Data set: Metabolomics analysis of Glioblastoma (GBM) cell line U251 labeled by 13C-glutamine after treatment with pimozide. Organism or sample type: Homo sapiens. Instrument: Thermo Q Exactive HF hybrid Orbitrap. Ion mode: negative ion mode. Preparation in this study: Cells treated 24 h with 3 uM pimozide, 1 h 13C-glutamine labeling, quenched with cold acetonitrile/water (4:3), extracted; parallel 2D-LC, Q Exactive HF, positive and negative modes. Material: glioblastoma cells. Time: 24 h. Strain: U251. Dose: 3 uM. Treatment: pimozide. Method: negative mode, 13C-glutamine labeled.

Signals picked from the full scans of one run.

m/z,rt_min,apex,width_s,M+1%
460.648,1.21,2.5e5,3,-
500.635,1.21,2.4e5,5,-
272.842,1.22,1.7e6,10,-
270.845,1.22,1.6e6,9,-
332.058,1.22,9.0e5,2,-
185.022,1.22,7.1e5,3,-
384.718,1.22,7.0e5,6,-
332.798,1.22,6.7e5,8,-
388.759,1.22,6.4e5,8,-
390.757,1.22,4.3e5,4,-
288.816,1.22,3.4e5,3,-
192.034,1.22,3.4e5,1,-
340.736,1.22,3.2e5,2,-
286.819,1.22,3.1e5,5,-
446.671,1.22,3.1e5,1,-
458.650,1.22,2.1e5,2,-
346.072,1.22,1.9e5,4,-
491.064,1.22,3.9e5,1,-
294.825,1.22,3.0e5,1,-
334.056,1.22,3.5e5,1,-
444.674,1.22,4.8e5,4,-
402.688,1.22,3.1e5,3,-
130.889,1.22,2.6e5,2,-
324.762,1.22,9.3e5,7,-
222.044,1.22,4.7e5,3,-
386.762,1.22,4.6e5,4,-
400.692,1.22,3.0e5,2,-
126.881,1.23,5.1e5,11,-
187.861,1.23,3.8e5,4,-
187.019,1.23,2.4e5,3,-
196.028,1.23,4.3e5,2,-
194.947,1.23,4.3e5,9,-
149.009,1.23,2.9e5,1,-
162.978,1.23,2.6e5,1,-
87.009,1.23,4.9e5,9,-
445.053,1.23,3.5e5,2,-
228.813,1.23,3.3e5,2,-
282.065,1.23,3.1e5,1,-
382.721,1.23,3.0e5,3,-
278.829,1.23,2.9e5,2,-
170.871,1.23,4.9e5,10,-
344.730,1.23,4.3e5,4,-
179.056,1.23,3.8e5,2,-
276.883,1.23,3.1e5,1,-
536.068,1.23,2.9e5,2,-
317.110,1.23,2.7e5,3,-
127.051,1.24,1.4e6,2,-
119.947,1.24,5.0e5,5,-
252.054,1.24,4.4e5,2,-
343.091,1.24,3.0e5,1,-
128.878,1.24,2.9e5,4,-
351.940,1.24,1.3e6,2,-
391.958,1.24,3.1e5,1,-
274.792,1.24,2.0e5,8,-
353.937,1.24,5.0e5,2,-
261.072,1.24,1.3e6,3,-
111.020,1.24,4.7e5,2,-
189.858,1.24,2.8e5,2,-
409.899,1.25,4.0e5,2,-
442.676,1.25,4.0e5,4,-
172.868,1.25,3.7e5,4,-
121.029,1.25,3.4e5,17,-
157.863,1.25,3.3e5,1,-
276.833,1.25,3.2e5,1,-
189.088,1.25,3.1e5,2,-
127.870,1.25,3.0e5,2,-
160.915,1.25,3.0e5,4,-
205.840,1.25,1.1e6,4,-
75.009,1.25,1.1e6,5,-
332.845,1.25,3.9e5,4,-
411.896,1.25,3.3e5,2,-
259.022,1.25,2.5e5,7,-
207.837,1.25,1.1e6,3,-
234.869,1.25,7.2e5,6,-
209.834,1.25,4.1e5,1,-
162.912,1.25,2.4e5,1,-
329.959,1.25,2.8e5,2,-
200.805,1.26,8.6e5,7,-
343.994,1.26,6.1e5,4,-
363.894,1.26,2.8e5,1,-
459.827,1.26,2.7e5,1,-
457.829,1.26,2.5e5,1,-
369.977,1.26,1.9e5,4,-
245.979,1.26,1.4e6,2,-
401.915,1.26,2.9e5,1,-
247.976,1.27,8.3e5,2,-
283.953,1.27,7.9e5,2,-
303.938,1.27,7.8e5,2,-
341.912,1.27,7.6e5,2,-
305.935,1.27,7.3e5,2,-
472.981,1.27,4.2e5,1,-
343.956,1.27,4.0e5,1,-
399.056,1.27,3.0e5,1,-
475.025,1.27,2.7e5,1,-
307.932,1.27,2.5e5,1,-
528.943,1.27,2.4e5,1,-
285.950,1.27,2.4e5,1,-
365.938,1.27,2.2e5,1,-
544.094,1.27,2.1e5,1,-
588.899,1.27,2.0e5,1,-
355.067,1.27,1.2e6,2,8
190.018,1.27,1.2e6,2,-
413.025,1.27,8.9e5,1,-
307.980,1.27,3.6e5,1,-
343.908,1.27,3.6e5,1,-
530.939,1.27,3.5e5,1,-
403.912,1.27,2.9e5,1,-
131.060,1.27,2.5e5,1,-
532.937,1.27,2.4e5,1,-
297.108,1.27,1.2e6,2,-
114.056,1.27,1.1e6,3,-
415.023,1.27,7.1e5,2,-
523.076,1.27,4.5e5,2,-
299.105,1.27,3.9e5,1,-
357.885,1.27,2.6e5,1,-
203.995,1.27,2.2e5,2,-
377.048,1.27,2.0e5,1,-
281.956,1.27,8.1e5,2,-
119.073,1.27,6.1e5,3,-
339.914,1.27,4.7e5,2,-
470.983,1.27,3.8e5,1,-
345.953,1.27,3.4e5,1,-
417.020,1.27,2.7e5,1,-
477.022,1.27,2.1e5,1,-
359.108,1.27,1.9e5,1,-
198.049,1.27,9.3e5,3,-
285.997,1.27,2.7e5,1,-
155.874,1.27,2.4e5,1,-
223.998,1.27,2.1e5,1,-
483.009,1.27,2.1e5,1,-
112.052,1.28,3.7e5,2,-
250.021,1.28,3.2e5,1,-
183.848,1.28,2.9e5,1,-
474.978,1.28,1.8e5,1,-
233.078,1.29,1.4e6,3,-
219.098,1.29,1.1e6,2,-
689.024,1.29,3.0e5,1,-
260.088,1.29,2.9e5,2,-
345.002,1.29,2.0e5,3,-
269.054,1.29,1.3e6,3,8
722.571,1.29,4.5e5,2,-
159.078,1.29,4.4e5,2,-
817.086,1.29,3.2e5,1,-
819.089,1.29,2.2e5,2,-
302.533,1.29,1.8e5,2,-
258.038,1.29,3.6e5,3,-
163.025,1.29,2.8e5,2,-
218.020,1.30,1.6e6,4,-
142.051,1.30,1.4e6,3,-
116.072,1.30,8.1e5,3,-
208.084,1.30,7.7e5,3,-
693.591,1.30,7.5e5,2,52
196.038,1.30,6.0e5,3,-
291.083,1.30,5.4e5,4,-
179.056,1.30,3.3e5,3,-
198.036,1.30,2.0e5,3,-
753.567,1.30,1.8e5,2,-
191.020,1.30,5.2e5,3,-
751.553,1.30,1.9e5,1,-
686.517,1.30,1.9e5,2,48
726.032,1.30,6.0e5,3,-
644.030,1.30,5.9e5,3,19
748.017,1.30,5.1e5,3,-
657.537,1.30,4.7e5,2,66
636.045,1.30,4.5e5,2,44
701.989,1.30,3.5e5,3,-
185.057,1.30,2.9e5,2,-
723.073,1.30,2.4e5,1,113
694.594,1.30,1.9e5,1,-
717.009,1.30,1.8e5,2,-
657.036,1.31,1.2e6,3,65
688.015,1.31,1.1e6,3,-
236.012,1.31,3.1e5,5,-
665.023,1.31,2.5e5,2,-
752.551,1.31,2.2e5,1,-
228.010,1.31,1.1e6,2,18
222.044,1.31,6.6e5,2,-
633.034,1.31,2.4e5,2,-
237.061,1.31,2.2e5,1,-
696.041,1.31,2.1e5,2,-
687.017,1.31,8.7e5,3,-
688.535,1.31,1.9e5,1,-
715.994,1.31,1.8e5,2,-
251.988,1.32,2.6e5,2,-
194.029,1.32,2.1e5,1,-
296.015,1.32,1.9e5,2,-
347.075,1.32,1.7e6,2,15
284.138,1.32,1.1e6,3,-
234.015,1.32,9.7e5,5,-
182.043,1.32,9.1e5,4,-
249.992,1.32,5.8e5,3,-
220.017,1.32,5.7e5,4,-
255.976,1.32,1.8e5,1,-
202.072,1.32,1.8e5,1,-
240.002,1.32,1.4e6,4,-
191.105,1.32,1.0e6,2,-
171.043,1.32,8.5e5,2,-
279.121,1.32,6.0e5,3,-
743.973,1.32,5.1e5,4,36
255.996,1.32,4.7e5,4,-
